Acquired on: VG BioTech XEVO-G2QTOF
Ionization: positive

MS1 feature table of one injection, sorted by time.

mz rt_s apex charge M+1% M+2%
525.183 79 2.3e2 - - -
124.039 79 1.3e2 - - -
495.068 81 2.4e2 - - -
525.199 81 2.2e2 - - -
424.144 81 2.2e2 - - -
291.065 81 1.8e2 - - -
104.053 81 1.7e2 - - -
85.028 81 1.7e2 - - -
305.967 81 1.6e2 - - -
622.085 81 1.6e2 - - -
569.176 82 2.4e2 - - -
576.103 82 2.3e2 - - -
172.973 82 1.8e2 - - -
203.046 82 1.4e2 - - -
231.095 83 2.9e2 - - -
346.046 83 2.6e2 - - -
340.089 83 1.7e2 - - -
407.012 83 1.4e2 - - -
541.065 83 1.2e2 - - -
196.976 83 1.2e2 - - -
180.046 84 2.8e2 - - -
497.090 84 2.4e2 - - -
290.076 84 2.1e2 - - -
245.062 84 2.1e2 - - -
181.045 85 2.7e2 - - -
382.020 85 2.5e2 - - -
624.110 85 2.4e2 - - -
147.077 85 2.3e2 - - -
317.015 85 2.1e2 - - -
572.205 85 1.4e2 - - -
130.089 85 1.2e2 - - -
527.211 85 3.4e2 - - -
323.981 85 2.0e2 - - -
581.112 85 1.5e2 - - -
414.050 85 1.4e2 - - -
76.020 85 1.3e2 - - -
497.080 86 2.3e2 - - -
286.093 86 1.7e2 - - -
580.130 86 1.7e2 - - -
324.980 86 1.6e2 - - -
498.078 86 1.4e2 - - -
204.035 86 1.3e2 - - -
425.998 86 1.2e2 - - -
303.074 88 2.2e2 - - -
294.004 88 1.3e2 - - -
772.156 88 1.2e2 - - -
393.975 89 2.1e2 - - -
166.073 89 1.3e2 - - -
111.007 90 3.7e2 - - -
202.943 90 1.7e2 - - -
128.110 90 1.4e2 - - -
230.989 90 3.8e2 - - -
335.941 90 3.5e2 - - -
393.986 90 1.6e2 - - -
664.129 90 1.4e2 - - -
247.104 90 1.4e2 - - -
664.110 91 2.9e2 - - -
437.967 91 1.5e2 - - -
123.054 91 2.9e2 - - -
309.092 92 2.4e2 - - -
148.057 92 2.2e2 - - -
147.028 92 3.3e2 - - -
428.047 93 2.6e2 - - -
202.954 93 2.5e2 - - -
291.951 93 1.5e2 - - -
332.561 93 2.0e2 - - -
332.557 93 2.8e2 - - -
256.124 93 2.7e2 - - -
428.029 93 2.2e2 - - -
123.057 94 2.3e2 - - -
246.098 94 3.9e2 - - -
128.951 94 3.2e2 - - -
264.107 94 2.7e2 - - -
256.129 94 2.3e2 - - -
542.070 94 1.4e2 - - -
524.063 94 1.5e2 - - -
290.136 94 1.3e2 - - -
153.124 95 1.4e2 - - -
190.071 95 1.6e2 - - -
127.038 95 1.2e2 - - -
664.118 95 3.3e2 - - -
256.134 95 3.1e2 - - -
263.953 95 2.1e2 - - -
332.573 95 1.2e2 - - -
201.955 96 1.4e2 - - -
290.141 97 2.1e2 - - -
113.963 97 1.8e2 - - -
120.066 97 1.2e2 - - -
335.934 98 1.2e2 - - -
664.125 98 1.5e2 - - -
159.965 98 1.2e2 - - -
165.055 98 1.5e2 - - -
147.073 99 1.4e2 - - -
182.079 99 3.6e2 - - -
157.013 99 2.0e2 - - -
98.984 99 1.6e2 - - -
118.944 100 1.4e2 - - -
389.117 100 1.8e2 - - -
223.063 101 1.4e2 - - -
116.068 101 3.2e2 - - -
428.032 101 1.5e2 - - -
143.958 101 1.6e2 - - -
128.107 101 1.2e2 - - -
389.107 101 2.0e2 - - -
153.131 101 1.3e2 - - -
228.025 102 1.3e2 - - -
135.943 102 1.2e2 - - -
148.056 102 3.4e2 - - -
186.956 102 1.6e2 - - -
230.989 102 1.4e2 - - -
190.070 103 3.1e2 - - -
111.080 103 2.3e2 - - -
144.126 103 1.5e2 - - -
261.938 104 2.4e2 - - -
84.045 104 2.1e2 - - -
183.082 104 1.9e2 - - -
111.077 104 1.7e2 - - -
332.138 104 1.7e2 - - -
217.950 104 1.6e2 - - -
171.986 104 1.2e2 - - -
244.078 104 1.8e2 - - -
179.049 104 1.5e2 - - -
102.054 104 1.4e2 - - -
172.059 104 2.5e2 - - -
123.045 104 1.3e2 - - -
100.039 105 1.4e2 - - -
189.958 105 2.3e2 - - -
213.976 105 2.3e2 - - -
73.027 105 1.4e2 - - -
147.044 107 2.9e2 - - -
213.980 107 2.2e2 - - -
246.097 107 2.0e2 - - -
186.953 107 1.4e2 - - -
309.092 107 1.4e2 - - -
243.045 107 1.4e2 - - -
221.091 107 2.1e2 - - -
170.069 107 1.6e2 - - -
484.123 108 3.0e2 - - -
166.070 108 1.8e2 - - -
538.129 108 1.7e2 - - -
222.045 108 1.3e2 - - -
361.004 108 1.2e2 - - -
275.567 109 4.0e2 - - -
138.092 109 2.1e2 - - -
409.089 109 1.6e2 - - -
169.977 109 1.5e2 - - -
138.088 109 3.1e2 - - -
182.989 109 1.7e2 - - -
98.058 109 1.2e2 - - -
139.005 109 1.2e2 - - -
614.172 110 1.5e2 - - -
84.047 110 1.6e2 - - -
158.002 110 1.6e2 - - -
241.154 110 2.0e2 - - -
666.066 110 1.2e2 - - -
271.038 111 3.3e2 - - -
226.040 111 1.6e2 - - -
176.033 111 2.7e2 - - -
202.986 111 2.5e2 - - -
270.031 111 1.9e2 - - -
184.976 111 1.5e2 - - -
98.984 112 1.5e2 - - -
176.041 112 1.8e2 - - -
247.962 113 1.8e2 - - -
284.100 114 3.5e2 - - -
113.962 114 1.9e2 - - -
141.961 115 2.8e2 - - -
138.052 115 2.6e2 - - -
405.101 115 1.2e2 - - -
391.130 116 3.1e2 - - -
137.045 116 2.9e2 - - -
129.017 116 1.5e2 - - -
199.991 116 1.3e2 - - -
391.111 116 1.2e2 - - -
148.058 116 1.7e2 - - -
169.975 117 2.4e2 - - -
484.119 117 1.3e2 - - -
110.020 117 1.3e2 - - -
136.071 117 1.2e2 - - -
204.983 117 2.3e2 - - -
148.064 117 1.9e2 - - -
138.059 117 1.4e2 - - -
140.103 117 2.2e2 - - -
325.144 117 1.5e2 - - -
86.095 117 1.2e2 - - -
111.017 118 1.5e2 - - -
193.069 118 2.9e2 - - -
136.080 118 1.2e2 - - -
154.991 118 1.2e2 - - -
116.053 118 2.3e2 - - -
325.136 118 2.1e2 - - -
396.155 118 1.9e2 - - -
232.981 118 1.7e2 - - -
171.992 118 1.7e2 - - -
189.093 118 1.6e2 - - -
166.086 119 2.6e2 - - -
165.054 119 1.7e2 - - -
120.080 119 2.2e2 - - -
139.039 119 1.6e2 - - -
201.131 119 2.4e2 - - -
114.055 119 1.6e2 - - -
110.017 119 1.6e2 - - -
467.053 119 1.4e2 - - -
337.086 120 2.5e2 - - -
169.978 120 1.9e2 - - -
110.021 120 1.7e2 - - -
175.088 120 1.5e2 - - -
467.060 120 2.5e2 - - -
140.106 120 2.3e2 - - -
175.084 120 1.6e2 - - -
221.092 120 3.5e2 - - -
180.089 120 3.0e2 - - -
426.025 120 2.8e2 - - -
292.051 120 1.6e2 - - -
159.964 120 1.2e2 - - -
313.090 121 3.8e2 - - -
164.041 121 3.0e2 - - -
467.047 121 2.0e2 - - -
153.127 121 1.3e2 - - -
337.092 121 2.8e2 - - -
660.159 121 2.2e2 - - -
113.964 121 2.1e2 - - -
162.057 121 2.6e2 - - -
203.084 122 3.7e2 - - -
605.248 122 2.4e2 - - -
230.104 122 2.0e2 - - -
337.096 122 1.3e2 - - -
605.234 122 3.6e2 1 28 -
169.975 122 1.7e2 - - -
356.113 122 1.7e2 - - -
212.091 122 1.5e2 - - -
209.091 122 1.9e2 - - -
660.171 122 1.9e2 - - -
145.049 122 1.5e2 - - -
129.056 122 1.4e2 - - -
371.141 122 1.4e2 - - -
320.016 123 2.7e2 - - -
411.070 123 2.4e2 1 25 -
153.041 123 2.1e2 - - -
310.064 123 1.8e2 - - -
291.082 123 1.5e2 - - -
129.051 123 1.2e2 - - -
307.583 123 1.7e2 - - -
157.049 123 2.0e2 - - -
116.066 123 1.8e2 - - -
303.082 124 3.4e2 - - -
371.146 124 2.0e2 - - -
206.100 124 3.6e2 - - -
84.043 124 1.4e2 - - -
98.982 124 1.3e2 - - -
660.167 126 1.8e2 - - -
154.991 126 1.4e2 - - -
180.089 126 3.5e2 - - -
662.184 126 2.9e2 - - -
111.020 126 1.8e2 - - -
156.966 126 1.7e2 - - -
209.045 127 2.5e2 - - -
259.127 127 2.2e2 - - -
88.111 127 1.3e2 - - -
130.962 127 2.5e2 - - -
186.953 128 3.2e2 - - -
308.091 128 2.9e2 - - -
130.970 128 2.3e2 - - -
120.083 128 1.6e2 - - -
355.100 128 1.2e2 - - -
308.094 129 3.4e2 - - -
307.085 129 2.6e2 - - -
272.084 129 1.8e2 - - -
182.986 129 2.8e2 - - -
110.020 129 2.3e2 - - -
286.140 129 1.7e2 - - -
88.113 129 1.4e2 - - -
142.126 129 1.2e2 - - -
154.988 129 1.4e2 - - -
150.070 129 1.8e2 - - -
111.017 129 2.1e2 - - -
171.991 129 1.9e2 - - -
139.039 129 1.8e2 - - -
157.047 129 1.2e2 - - -
129.020 130 1.3e2 - - -
308.089 130 3.3e2 - - -
184.982 130 2.7e2 - - -
169.979 130 3.3e2 - - -
148.060 130 2.0e2 - - -
411.068 130 1.8e2 - - -
186.956 130 3.8e2 - - -
307.081 130 3.2e2 - - -
111.020 130 2.7e2 - - -
127.067 130 2.6e2 - - -
113.060 130 1.2e2 - - -
158.001 131 1.5e2 - - -
355.098 131 3.6e2 - - -
166.088 131 2.2e2 - - -
411.073 131 2.9e2 - - -
443.158 131 2.9e2 - - -
158.003 131 1.9e2 - - -
89.506 131 1.3e2 - - -
106.065 131 3.3e2 - - -
286.127 132 3.6e2 - - -
147.064 132 1.9e2 - - -
118.085 132 1.7e2 - - -
153.137 132 1.4e2 - - -
252.146 132 2.3e2 - - -
371.097 132 1.4e2 - - -
111.042 132 1.2e2 - - -
157.047 132 1.2e2 - - -
368.111 132 3.7e2 - - -
188.128 132 2.3e2 - - -
142.125 132 1.3e2 - - -
130.048 132 1.3e2 - - -
129.053 132 1.3e2 - - -
84.045 133 2.8e2 - - -
138.053 133 1.3e2 - - -
308.090 133 2.3e2 - - -
189.022 133 2.1e2 - - -
426.022 133 1.4e2 - - -
153.132 133 1.8e2 - - -
127.051 133 1.5e2 - - -
149.931 133 1.3e2 - - -
98.983 133 1.3e2 - - -
116.069 133 1.3e2 - - -
186.961 134 1.6e2 - - -
538.130 134 1.3e2 - - -
147.045 136 1.2e2 - - -
307.081 136 2.6e2 - - -
260.073 136 1.4e2 - - -
107.049 137 3.1e2 - - -
190.086 137 2.9e2 - - -
163.042 138 4.0e2 - - -
150.067 138 2.0e2 - - -
206.051 138 3.5e2 - - -
542.227 138 1.7e2 - - -
113.963 138 1.4e2 - - -
199.987 139 2.0e2 - - -
127.072 139 1.3e2 - - -
308.083 139 2.2e2 - - -
112.018 139 1.5e2 - - -
186.955 140 2.9e2 - - -
180.096 140 1.6e2 - - -
237.088 140 1.6e2 - - -
148.058 140 1.4e2 - - -
128.948 140 2.7e2 - - -
136.113 140 2.2e2 - - -
180.088 140 2.0e2 - - -
98.984 140 1.2e2 - - -
308.098 140 2.0e2 - - -
147.934 140 1.2e2 - - -
141.960 141 3.6e2 - - -
171.993 141 2.4e2 - - -
449.225 141 1.5e2 - - -
197.047 141 1.3e2 - - -
113.961 141 2.0e2 - - -
365.193 141 1.6e2 - - -
184.986 141 1.4e2 - - -
113.060 141 1.2e2 - - -
111.022 141 1.9e2 - - -
159.962 141 1.2e2 - - -
195.120 141 1.8e2 - - -
186.957 142 3.3e2 - - -
182.085 142 1.9e2 - - -
418.167 142 1.2e2 - - -
308.092 142 2.3e2 - - -
158.005 142 1.6e2 - - -
154.987 142 1.6e2 - - -
110.020 142 3.1e2 - - -
384.123 142 2.6e2 - - -
113.966 142 1.6e2 - - -
199.986 142 1.3e2 - - -
384.112 143 2.9e2 - - -
141.954 143 1.7e2 - - -
331.078 143 1.4e2 - - -
96.961 143 1.2e2 - - -
169.049 145 2.0e2 - - -
112.016 145 1.5e2 - - -
138.056 145 1.3e2 - - -
202.106 145 2.0e2 - - -
234.113 145 2.3e2 - - -
111.020 146 3.4e2 - - -
113.962 146 2.2e2 - - -
692.213 146 1.7e2 - - -
148.060 146 2.1e2 - - -
736.156 148 2.7e2 2 88 -
296.152 148 2.5e2 - - -
112.076 148 1.8e2 - - -
745.129 148 1.4e2 - - -
726.245 148 1.4e2 - - -
182.984 148 2.8e2 - - -
353.088 148 1.9e2 - - -
179.033 148 1.8e2 - - -
151.039 148 1.6e2 - - -
516.128 149 3.6e2 - - -
726.225 149 3.1e2 - - -
181.048 149 3.0e2 - - -
341.059 149 2.5e2 - - -
382.063 149 2.2e2 - - -
689.181 149 2.1e2 - - -
130.050 149 2.0e2 - - -
763.111 149 1.7e2 - - -
193.070 149 1.6e2 - - -
175.061 149 1.4e2 - - -
